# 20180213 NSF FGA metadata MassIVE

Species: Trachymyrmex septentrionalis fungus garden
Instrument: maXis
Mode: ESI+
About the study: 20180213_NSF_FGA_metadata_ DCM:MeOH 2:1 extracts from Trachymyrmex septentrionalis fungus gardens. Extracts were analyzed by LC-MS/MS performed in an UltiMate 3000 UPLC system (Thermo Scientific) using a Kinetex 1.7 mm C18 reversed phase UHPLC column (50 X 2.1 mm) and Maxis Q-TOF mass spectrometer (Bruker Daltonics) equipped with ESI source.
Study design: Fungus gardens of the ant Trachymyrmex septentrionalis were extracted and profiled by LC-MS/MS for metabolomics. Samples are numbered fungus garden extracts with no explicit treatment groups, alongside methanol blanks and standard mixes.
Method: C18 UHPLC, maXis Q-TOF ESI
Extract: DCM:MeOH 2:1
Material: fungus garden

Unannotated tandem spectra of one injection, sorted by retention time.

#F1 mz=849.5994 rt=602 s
149.1354 5,
177.0508 5,
243.0599 5,
255.0501 5,
345.2254 7,
355.0777 6,
639.5014 5,
770.5504 5,
789.5661 6,
803.5961 5,
817.5912 8,
832.6682 6,
847.5880 44,
849.5995 100

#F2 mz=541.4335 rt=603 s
109.0989 20,
120.9664 21,
166.1183 13,
175.0215 14,
219.0181 12,
261.1200 73,
283.2010 14,
295.1970 11,
345.0327 13,
401.2799 85,
402.2770 19,
475.2851 12,
539.1376 11,
541.4256 100

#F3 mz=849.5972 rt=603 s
143.0761 5,
161.1290 5,
214.0632 4,
241.1582 4,
312.2250 5,
410.1695 4,
642.8315 5,
753.4816 4,
790.5995 4,
817.5812 10,
819.5723 5,
832.5956 5,
847.5920 26,
849.6015 100

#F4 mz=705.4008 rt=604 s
191.1413 9,
215.0486 9,
222.0541 5,
309.0935 5,
533.3799 7,
550.3019 5,
605.3746 10,
606.1013 5,
645.5042 5,
651.5966 7,
661.4398 8,
662.4250 5,
703.5198 7,
705.4017 100

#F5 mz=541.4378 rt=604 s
121.0666 9,
121.0949 8,
149.1360 17,
167.9989 17,
215.0595 8,
222.9746 10,
257.2324 9,
261.1230 21,
262.1238 9,
301.0848 8,
335.1346 10,
401.2825 100,
402.2920 15,
541.4327 77

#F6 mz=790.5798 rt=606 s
95.0531 7,
197.0850 14,
283.2758 10,
329.1731 7,
355.1890 6,
379.2051 6,
507.3609 6,
567.3558 7,
678.4500 8,
679.4755 6,
786.5850 17,
787.5474 8,
787.6010 11,
790.5834 100

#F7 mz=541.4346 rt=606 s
120.9629 6,
157.0024 4,
167.9950 13,
216.8990 4,
222.0493 5,
261.1218 32,
275.2706 5,
288.9196 4,
401.2799 55,
402.2763 11,
405.1931 4,
405.7939 4,
539.3329 6,
541.4372 100

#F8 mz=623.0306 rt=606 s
247.9316 8,
351.9575 10,
393.9738 21,
395.9669 9,
413.9754 16,
415.9744 16,
455.9865 20,
457.9710 8,
475.9898 31,
477.9889 50,
540.0036 93,
541.0127 18,
558.0173 27,
623.0294 100

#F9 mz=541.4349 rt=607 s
108.1296 5,
109.1027 5,
120.9671 6,
175.0200 7,
205.1562 4,
226.0683 4,
261.1206 37,
262.1415 7,
282.2769 6,
290.1835 5,
401.2815 100,
402.2832 31,
507.4821 4,
541.4384 87

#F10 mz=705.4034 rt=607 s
193.0807 1,
195.0598 2,
216.0453 2,
217.0814 1,
286.1462 3,
322.1652 2,
325.2088 1,
338.2639 2,
462.2794 2,
645.5027 2,
701.5235 4,
702.5408 4,
703.4767 2,
705.4027 100

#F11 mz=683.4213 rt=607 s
327.0767 72,
353.0952 35,
439.2141 50,
453.2263 58,
479.2303 52,
557.2853 26,
558.2846 34,
579.3566 60,
595.3783 28,
605.3789 62,
636.4451 32,
637.4623 26,
681.5308 100,
683.4186 73

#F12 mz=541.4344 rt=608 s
109.1061 3,
120.9654 5,
122.0680 3,
162.0392 4,
175.0181 7,
240.1529 5,
242.1538 4,
261.1257 35,
262.1302 5,
315.2812 4,
401.2781 72,
402.2820 11,
451.9983 4,
541.4340 100

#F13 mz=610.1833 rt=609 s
149.0497 20,
167.0554 20,
221.0840 28,
239.0958 40,
267.0045 25,
281.0514 24,
285.0112 41,
286.0109 19,
299.0603 38,
300.0612 11,
355.0674 100,
356.0681 34,
357.0698 28,
400.9858 19

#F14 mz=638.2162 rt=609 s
160.9000 88,
193.1668 88,
202.1118 60,
218.0532 78,
250.8582 84,
335.1169 71,
357.1293 72,
437.2047 71,
505.3110 92,
579.4977 66,
600.2250 66,
609.2130 76,
635.4862 100,
635.5146 99

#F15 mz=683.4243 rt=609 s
283.2575 24,
327.0754 79,
353.0925 57,
431.1351 33,
453.2246 81,
479.2451 95,
557.2819 30,
579.3604 62,
605.3882 49,
606.3672 21,
681.2745 20,
681.3002 21,
681.5316 29,
683.4225 100

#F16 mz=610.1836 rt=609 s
149.0473 20,
167.0549 30,
221.0843 49,
239.0939 69,
267.0005 38,
281.0508 22,
285.0138 53,
299.0590 53,
355.0723 100,
356.0692 50,
400.9890 31,
401.9886 17,
415.0317 18,
418.9980 19

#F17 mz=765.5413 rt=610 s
121.1018 5,
176.9641 5,
199.1471 4,
263.1128 3,
279.1218 4,
317.0622 3,
534.3479 4,
541.4571 4,
571.1902 4,
668.3754 7,
705.4068 8,
706.4022 10,
739.9603 4,
765.5425 100

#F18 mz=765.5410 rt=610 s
121.1038 4,
149.0488 5,
218.0569 4,
233.0586 4,
249.1528 6,
272.1210 4,
295.1716 5,
633.4929 5,
705.3970 15,
705.4800 5,
706.4028 17,
763.4852 6,
763.5292 7,
765.5364 100

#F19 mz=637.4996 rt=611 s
145.9645 8,
210.0121 11,
261.2212 7,
283.2468 7,
286.0505 7,
293.1638 10,
505.2885 11,
525.3304 9,
552.9521 9,
579.3926 8,
634.5250 7,
634.7290 8,
634.9271 7,
637.5043 100

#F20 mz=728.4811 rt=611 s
105.0589 12,
327.0771 17,
453.2195 22,
479.2281 14,
557.2822 13,
558.2783 19,
579.3476 12,
580.3624 19,
605.3779 31,
683.3626 14,
683.4252 100,
684.4311 44,
685.4326 15,
726.5363 14

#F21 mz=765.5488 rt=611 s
109.0637 8,
110.1043 9,
131.0846 9,
165.0820 8,
169.1092 10,
177.1097 10,
371.0464 7,
441.2481 8,
624.7163 11,
631.4329 8,
705.4012 35,
706.4200 35,
729.5460 8,
765.5397 100

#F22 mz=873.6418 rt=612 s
107.0861 3,
123.1084 3,
170.9710 3,
172.1104 3,
181.0493 4,
219.1772 3,
236.1896 3,
385.9719 3,
436.1321 3,
705.4200 3,
842.5332 6,
871.5394 3,
871.5881 5,
873.6423 100

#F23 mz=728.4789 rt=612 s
327.0719 15,
328.0805 16,
353.0862 12,
354.1030 18,
453.2231 29,
479.2504 38,
559.3008 12,
579.3581 46,
605.3846 55,
606.3851 13,
683.4274 100,
684.4323 75,
685.4286 27,
726.5237 24

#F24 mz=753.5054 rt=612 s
192.9857 67,
238.1634 84,
275.0886 70,
303.6711 81,
539.2976 65,
595.7991 86,
643.3638 66,
661.2758 100,
670.6624 73,
673.9641 69,
733.4747 92,
750.2372 70,
751.0768 68,
751.6005 97

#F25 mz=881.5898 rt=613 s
170.9687 30,
216.9118 26,
279.0749 23,
301.0057 20,
353.1028 24,
476.2763 20,
483.2300 22,
679.4716 100,
681.4724 18,
721.4738 28,
722.4929 32,
755.4968 20,
879.6248 23,
881.5958 59

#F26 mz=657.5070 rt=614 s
104.0593 2,
115.0891 2,
117.9610 3,
135.0855 3,
197.0829 2,
209.1250 2,
221.1576 4,
225.1317 2,
278.0870 2,
281.1924 3,
392.3055 6,
393.3040 4,
544.2135 2,
657.5043 100

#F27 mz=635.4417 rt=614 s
98.9819 7,
130.9971 7,
155.1173 7,
228.1141 6,
243.1396 5,
285.2432 8,
409.1591 6,
509.2685 10,
578.3636 10,
620.4187 20,
621.4054 9,
632.6059 6,
633.5121 6,
635.4429 100

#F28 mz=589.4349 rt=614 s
133.9723 13,
168.9800 15,
233.9741 17,
309.1275 27,
309.3150 13,
338.3573 17,
397.0398 19,
449.2852 45,
450.2848 24,
489.3445 14,
559.4385 13,
587.5049 30,
587.5554 20,
589.4423 100

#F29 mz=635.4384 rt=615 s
211.1052 8,
235.0924 9,
320.0389 8,
337.2867 8,
396.2883 10,
510.8774 7,
528.9559 7,
591.4428 8,
620.4142 7,
621.4397 8,
632.4640 7,
633.4872 8,
633.5814 9,
635.4433 100

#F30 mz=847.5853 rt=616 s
216.0493 5,
265.1246 4,
541.0072 4,
541.3327 4,
553.2791 4,
576.4615 5,
804.9645 4,
815.5765 4,
816.5621 8,
817.5745 4,
829.5588 5,
843.5673 4,
845.5692 27,
847.5870 100

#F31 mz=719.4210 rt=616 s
149.1352 4,
215.0903 4,
219.1779 8,
261.1866 4,
339.0216 4,
498.3230 4,
551.2859 6,
615.6769 5,
715.5680 5,
716.5295 4,
717.4124 4,
717.5430 7,
717.6183 5,
719.4150 100

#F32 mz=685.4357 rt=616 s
133.9725 4,
421.9648 3,
479.2294 6,
496.5865 3,
518.9639 3,
557.2972 4,
558.3219 4,
579.3397 6,
667.4449 4,
681.5011 3,
682.4598 5,
683.4097 6,
683.5333 17,
685.4426 100

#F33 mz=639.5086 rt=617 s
149.1376 5,
151.1116 5,
173.0913 6,
198.0953 6,
216.9724 5,
219.1111 5,
242.1593 5,
309.2619 6,
336.3299 5,
475.1608 6,
506.2869 5,
558.0372 5,
636.5754 5,
639.5066 100

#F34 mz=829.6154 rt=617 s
166.0919 92,
168.1093 80,
258.1479 52,
265.2372 65,
269.1738 51,
309.1715 100,
350.1046 60,
373.2350 61,
391.3240 54,
399.0890 58,
581.2730 58,
685.4211 53,
826.5771 91,
827.5856 75

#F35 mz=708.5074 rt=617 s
323.1650 5,
439.2098 14,
495.2650 66,
496.2693 27,
497.2582 10,
551.3304 100,
552.3328 44,
607.3925 74,
608.4071 27,
609.3995 6,
663.4571 27,
664.4512 14,
705.4127 20,
706.4035 21

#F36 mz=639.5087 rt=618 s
109.0775 18,
199.0174 15,
214.1688 14,
237.1558 9,
274.1307 13,
331.2772 13,
339.2914 10,
366.3159 19,
404.0651 13,
439.2273 9,
510.2175 14,
591.2958 16,
624.8356 12,
639.5087 100

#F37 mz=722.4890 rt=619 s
439.2007 7,
495.2631 28,
496.2689 7,
497.2689 3,
551.3265 28,
552.3278 9,
553.3312 2,
607.3857 20,
608.3933 7,
609.3943 2,
663.4507 9,
664.4406 3,
685.4327 100,
686.4403 6

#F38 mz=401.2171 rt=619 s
115.9599 9,
133.1135 10,
147.1217 10,
248.0661 20,
263.0596 11,
264.1105 18,
345.1649 10,
345.6577 20,
352.6781 100,
353.1826 54,
353.6836 48,
354.1766 21,
355.1779 10,
375.9690 9

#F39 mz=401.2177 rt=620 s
117.9576 7,
147.1176 9,
238.0856 7,
248.0783 7,
258.0627 11,
264.1066 15,
326.1464 14,
339.9864 11,
352.6784 100,
353.1841 20,
353.6744 35,
353.7126 8,
354.1796 19,
354.6731 14

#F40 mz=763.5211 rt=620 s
100.0772 7,
101.0714 100,
102.1232 14,
195.0699 7,
553.2672 8,
607.4009 12,
637.3745 9,
663.4421 9,
664.2721 10,
664.3258 22,
669.9725 7,
748.5341 15,
761.5739 11,
763.5144 15

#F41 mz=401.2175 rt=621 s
105.0717 12,
117.9658 11,
197.0789 10,
202.0502 10,
251.0754 10,
325.1950 10,
326.1500 11,
330.9748 19,
349.9890 11,
350.9847 11,
352.6808 100,
353.6646 11,
355.1880 10,
359.9970 10

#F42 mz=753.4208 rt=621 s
148.0652 9,
439.1931 12,
495.2637 12,
551.3174 12,
552.4525 9,
663.4512 15,
685.4354 100,
686.4338 49,
686.4853 10,
687.4510 14,
691.4036 9,
691.9095 23,
695.4935 9,
751.5674 8

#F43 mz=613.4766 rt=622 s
163.1031 6,
231.0830 11,
255.2202 7,
280.9909 6,
356.0698 7,
476.5187 6,
488.3416 6,
508.0787 9,
555.4251 5,
609.4238 6,
611.4674 14,
611.5048 11,
611.5306 11,
613.4811 100

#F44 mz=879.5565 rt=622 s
215.0958 5,
217.1039 100,
217.1697 4,
218.1118 14,
234.1231 6,
305.0616 5,
340.1663 5,
341.1319 5,
613.3902 4,
687.4128 5,
798.3394 4,
805.5555 5,
875.6289 4,
877.6381 4

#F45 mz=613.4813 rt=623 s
105.0691 7,
167.0940 9,
183.0670 7,
231.0791 16,
301.2258 8,
312.3322 6,
383.1740 6,
595.5276 11,
610.5129 7,
611.3674 10,
611.4346 7,
611.5268 10,
611.8914 12,
613.4819 100

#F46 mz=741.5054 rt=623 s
167.9977 23,
197.0807 22,
203.1708 12,
212.0642 13,
238.0147 12,
269.0823 13,
493.2700 12,
594.3737 13,
597.4062 14,
619.3943 14,
697.4287 22,
698.4398 23,
739.4543 17,
741.5054 100

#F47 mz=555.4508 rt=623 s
115.9581 17,
165.0052 21,
172.9366 20,
193.1138 19,
255.1877 21,
261.1188 37,
275.1651 14,
334.9841 15,
397.0651 17,
415.2836 53,
416.2607 17,
515.0166 17,
552.5082 17,
555.4455 100

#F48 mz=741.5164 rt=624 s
110.1069 8,
149.1363 9,
183.0930 8,
185.1492 9,
197.0840 39,
237.1101 10,
277.1453 9,
307.2096 9,
593.3774 15,
697.4467 16,
707.4933 9,
739.3992 13,
739.5794 9,
741.5064 100

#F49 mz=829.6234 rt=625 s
165.1079 10,
167.0978 10,
177.1718 12,
227.1808 10,
299.0983 11,
477.2384 12,
477.3260 12,
590.4919 11,
655.1669 11,
825.3697 13,
825.5141 10,
827.5739 12,
828.0380 17,
829.6208 100

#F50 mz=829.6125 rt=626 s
157.0739 8,
168.1461 12,
184.0113 11,
211.0589 15,
214.0841 11,
262.9936 8,
295.8623 8,
323.1313 8,
434.2687 9,
477.3177 9,
478.3082 8,
549.0002 9,
549.2910 9,
829.6010 100

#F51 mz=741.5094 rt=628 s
123.1160 4,
131.0319 4,
139.0697 5,
197.0849 7,
213.1140 4,
353.1355 4,
428.1972 4,
434.2517 4,
615.4929 4,
620.3245 4,
697.4343 6,
698.4207 4,
738.5656 6,
741.5088 100

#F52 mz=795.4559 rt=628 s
121.1003 7,
133.9860 8,
183.0703 7,
207.0206 5,
209.0215 5,
233.1028 6,
333.1270 5,
492.9442 7,
495.2821 6,
559.4673 6,
689.3249 6,
793.1424 6,
793.5039 5,
795.4491 100

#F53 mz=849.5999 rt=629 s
182.1875 3,
197.0825 4,
257.0781 4,
355.0262 3,
364.3010 3,
448.3773 5,
502.2389 3,
531.3668 4,
789.5861 3,
817.5600 7,
818.5649 5,
847.5809 12,
847.6376 6,
849.5995 100

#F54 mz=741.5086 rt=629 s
163.1430 6,
172.9843 8,
197.0814 7,
205.0220 7,
391.2723 6,
406.3514 7,
615.3744 6,
619.4041 6,
656.9795 7,
685.4398 7,
697.4341 7,
738.6203 8,
739.5812 6,
741.5080 100

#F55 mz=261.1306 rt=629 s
172.0850 55,
180.9931 93,
184.0398 98,
184.1011 46,
186.1132 28,
187.9995 75,
215.8947 100,
234.9041 56,
259.1243 85

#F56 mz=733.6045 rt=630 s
164.0272 17,
165.9554 17,
167.0605 17,
169.0239 18,
242.0500 15,
257.0824 28,
379.1834 13,
388.9798 14,
400.8278 14,
701.5787 100,
702.5765 70,
704.5885 18,
731.5497 15,
731.6527 14

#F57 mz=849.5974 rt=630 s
187.1468 5,
221.1400 7,
243.1698 5,
294.0559 6,
370.1726 6,
390.1947 5,
514.9647 5,
597.4774 7,
775.5689 10,
789.5756 6,
790.6030 7,
817.5776 8,
847.5654 20,
849.5891 100

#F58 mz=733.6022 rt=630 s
163.1149 15,
165.0818 14,
177.1616 14,
213.0477 20,
388.1462 14,
532.4539 14,
565.4407 18,
574.4664 16,
586.3246 15,
624.5321 13,
701.5851 100,
702.5651 39,
703.6052 20,
731.4674 21

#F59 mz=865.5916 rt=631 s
201.0524 21,
255.2267 21,
408.2348 21,
430.0623 23,
588.3784 23,
617.4898 24,
789.5256 35,
795.4449 31,
795.5914 21,
807.5367 30,
861.6228 21,
862.6365 27,
863.5743 46,
865.6041 100

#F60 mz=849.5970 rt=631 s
95.0796 10,
191.0262 10,
236.0596 9,
299.0506 9,
357.1555 14,
370.1353 11,
615.4978 9,
777.5511 10,
778.8080 10,
819.5536 11,
845.5464 11,
846.6738 9,
847.5871 43,
849.5951 100

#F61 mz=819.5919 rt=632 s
95.0897 12,
101.0676 8,
199.0763 6,
231.0933 9,
255.0985 7,
377.1511 6,
406.1743 8,
593.2927 7,
670.4438 8,
761.5470 10,
765.5543 8,
774.4600 8,
817.5810 39,
819.5848 100

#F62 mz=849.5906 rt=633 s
226.1148 28,
333.2024 22,
339.3035 23,
370.1847 23,
409.2412 26,
569.7999 25,
615.5215 29,
616.4598 27,
766.5687 24,
818.6032 26,
845.6187 26,
846.6060 29,
847.5526 43,
847.6068 100

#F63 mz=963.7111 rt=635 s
107.0838 8,
308.2697 12,
310.2895 8,
352.0947 5,
396.9382 8,
590.2305 5,
660.5150 4,
765.5116 6,
862.5701 7,
897.6405 6,
923.0601 5,
960.2718 6,
961.6759 4,
963.7063 100

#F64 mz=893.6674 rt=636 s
173.0907 11,
243.1427 8,
288.8860 11,
378.1518 10,
388.1954 8,
517.3042 8,
654.9893 8,
664.9429 9,
671.4092 8,
751.0303 10,
830.9498 9,
835.6066 8,
891.7101 14,
893.6679 100

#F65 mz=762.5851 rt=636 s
182.0634 18,
218.1243 23,
234.1519 20,
337.2233 24,
338.1766 18,
418.2770 20,
472.6757 17,
508.2167 17,
604.4456 20,
650.4732 32,
651.4329 30,
728.5828 20,
759.5662 18,
762.5909 100

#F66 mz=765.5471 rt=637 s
176.9989 28,
272.0826 27,
393.3215 29,
419.2544 37,
494.3026 28,
551.2619 27,
606.5978 31,
607.4647 44,
650.4434 51,
650.4806 39,
762.5955 100,
763.5214 30,
763.5801 78,
763.6411 75

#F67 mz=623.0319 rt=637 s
269.9270 17,
290.9275 21,
331.9604 26,
393.9511 26,
393.9774 29,
413.9816 22,
415.9710 24,
455.9787 18,
475.9875 27,
477.9872 35,
540.0099 100,
557.9803 17,
558.0246 37,
623.0309 98

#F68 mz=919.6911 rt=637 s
211.0500 4,
261.0982 4,
279.2263 5,
307.2577 4,
308.2823 5,
310.2846 7,
311.1192 7,
325.1490 5,
501.2627 4,
858.6375 4,
860.6164 4,
899.7260 5,
916.5931 6,
919.6778 100

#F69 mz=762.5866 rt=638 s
216.1505 17,
262.1406 16,
340.1788 20,
377.2068 18,
495.3575 19,
578.5352 19,
606.4699 24,
608.4730 18,
650.4521 15,
693.3596 15,
734.5471 31,
758.9979 16,
760.4744 20,
762.5959 100

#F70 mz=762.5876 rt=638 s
101.0700 93,
183.0739 44,
261.0698 44,
280.1427 58,
288.1194 43,
290.1332 57,
324.1485 54,
374.2709 45,
390.2618 44,
448.3568 45,
492.3330 54,
494.3424 100,
606.4872 76,
650.4494 72

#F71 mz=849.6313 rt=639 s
168.0386 4,
233.0422 4,
308.2562 4,
356.1617 3,
360.3051 3,
442.2841 3,
680.9833 4,
775.5551 4,
800.5439 4,
815.5439 4,
819.5695 4,
846.5937 6,
847.5762 47,
849.6259 100

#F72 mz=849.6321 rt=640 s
233.0382 4,
243.0783 3,
273.1071 4,
364.1501 3,
377.2928 4,
774.5464 3,
778.5413 3,
815.5592 4,
817.6156 4,
845.6508 3,
846.7740 3,
847.5837 68,
847.7268 3,
849.6331 100

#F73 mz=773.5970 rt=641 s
149.0508 7,
159.1145 4,
166.1017 4,
177.1212 6,
207.0752 6,
237.0577 5,
311.2955 5,
363.0454 4,
517.0403 5,
712.4658 4,
750.5139 5,
771.5847 8,
771.6423 5,
773.5914 100

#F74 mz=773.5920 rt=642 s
124.0809 3,
150.0518 3,
166.0979 3,
192.0808 4,
195.0012 3,
196.0060 3,
214.0278 3,
247.0570 3,
295.2122 3,
466.3548 4,
560.3779 3,
607.3987 3,
771.6366 5,
773.5853 100

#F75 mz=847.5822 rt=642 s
164.0087 9,
191.1823 9,
245.0902 9,
278.9213 10,
469.2106 8,
534.4034 8,
723.5228 8,
815.5721 11,
843.6039 22,
844.0897 12,
844.5977 15,
845.1079 15,
845.5829 15,
847.5842 100

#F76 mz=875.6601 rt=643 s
184.0453 2,
254.2012 2,
307.2694 1,
391.3426 2,
587.4460 2,
593.4098 1,
791.5646 2,
803.5734 2,
804.5871 2,
809.4990 2,
845.1359 2,
873.1754 2,
873.6517 2,
875.6675 100

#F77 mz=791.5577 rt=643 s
132.1024 2,
192.0497 3,
251.1387 3,
261.1557 2,
271.1069 2,
275.1952 3,
531.3145 2,
657.1722 2,
727.6077 3,
750.5718 3,
788.6769 2,
789.6113 3,
789.6546 3,
791.5531 100

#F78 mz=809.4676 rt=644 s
134.9699 2,
189.1612 2,
197.0776 3,
222.9772 2,
240.9674 2,
620.0496 2,
628.9137 2,
647.4781 2,
788.4715 2,
805.6061 13,
806.6163 15,
807.5330 3,
807.6102 7,
809.4677 100

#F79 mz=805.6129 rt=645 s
137.0965 4,
161.1382 4,
189.1263 4,
321.2445 4,
517.0640 4,
543.3386 4,
571.8488 5,
683.4200 7,
684.3985 3,
684.4421 4,
693.5714 4,
736.4863 4,
799.5865 6,
805.6198 100

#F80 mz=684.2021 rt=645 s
167.0558 34,
221.0851 45,
225.0404 46,
239.0955 50,
267.0016 22,
281.0529 27,
299.0594 38,
341.0199 68,
355.0692 69,
356.0714 37,
359.0309 100,
360.0310 44,
429.0877 75,
430.0916 28

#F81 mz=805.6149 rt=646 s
105.0691 8,
158.0331 10,
160.9942 10,
201.0903 8,
579.3277 7,
622.1627 8,
666.3245 7,
683.3236 7,
683.4101 9,
684.4170 13,
719.4379 7,
787.4765 14,
803.5419 8,
805.6122 100

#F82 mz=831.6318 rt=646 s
137.1073 2,
239.0898 2,
267.0826 8,
285.1023 6,
683.4334 4,
765.5401 2,
773.6082 2,
787.4941 4,
788.4512 2,
788.4854 2,
789.4958 3,
829.5804 2,
829.6503 2,
831.6302 100

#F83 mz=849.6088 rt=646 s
124.0895 24,
149.0696 20,
242.2739 21,
243.1226 22,
347.1976 25,
362.2579 21,
557.2722 22,
580.3503 20,
613.3942 26,
739.6859 20,
781.3800 21,
791.4928 20,
831.5676 29,
847.5841 100

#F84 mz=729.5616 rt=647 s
170.0895 1,
475.6711 1,
545.2833 1,
659.5351 2,
685.4375 5,
686.4417 2,
686.6878 1,
701.5864 1,
702.5687 1,
727.0533 1,
727.4689 2,
727.5994 1,
727.9595 1,
729.5659 100

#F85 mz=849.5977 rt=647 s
172.0319 9,
296.2150 11,
339.1223 11,
434.2544 9,
587.3912 15,
611.4039 10,
613.3851 23,
614.4056 10,
627.4330 9,
682.4422 12,
831.5894 21,
845.6342 10,
847.5968 62,
849.5863 100

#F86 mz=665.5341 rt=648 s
109.1006 7,
127.1460 6,
132.9888 7,
137.1322 8,
195.0616 7,
301.0694 8,
323.2748 6,
425.1947 11,
483.2629 9,
485.3822 8,
543.4067 7,
543.5034 7,
663.4299 7,
665.5314 100

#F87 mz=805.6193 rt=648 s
120.9625 15,
162.1389 18,
251.1217 11,
268.0952 16,
310.2705 16,
541.1524 15,
557.2719 18,
683.4357 22,
685.4213 13,
723.3502 11,
734.0400 12,
750.6624 12,
787.4742 22,
805.6201 100

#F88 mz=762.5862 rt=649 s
101.0606 6,
223.0932 5,
261.1383 5,
290.1384 6,
301.2229 6,
382.2214 6,
520.3314 9,
538.3371 8,
539.3364 9,
606.4749 11,
650.4582 27,
651.4644 14,
678.4208 5,
762.5878 100

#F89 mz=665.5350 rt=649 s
149.0489 11,
164.1191 10,
213.1725 14,
252.1350 15,
272.1276 14,
284.0002 14,
301.0638 21,
379.3324 12,
482.1266 11,
483.2724 13,
484.2627 20,
622.0139 16,
663.4720 12,
665.5342 100

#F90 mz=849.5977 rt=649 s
272.0977 17,
425.2212 13,
426.2361 13,
493.2963 16,
545.3245 19,
546.3369 13,
561.3595 21,
613.3801 10,
749.5163 12,
817.5619 15,
831.5970 35,
832.5897 16,
847.5808 20,
849.6044 100

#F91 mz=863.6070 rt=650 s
109.0672 30,
171.0607 27,
205.0540 19,
217.1010 19,
298.1182 24,
341.9948 20,
383.1924 25,
655.5491 100,
656.5629 21,
697.3931 19,
796.5936 21,
831.4908 19,
860.5831 33,
861.5765 35
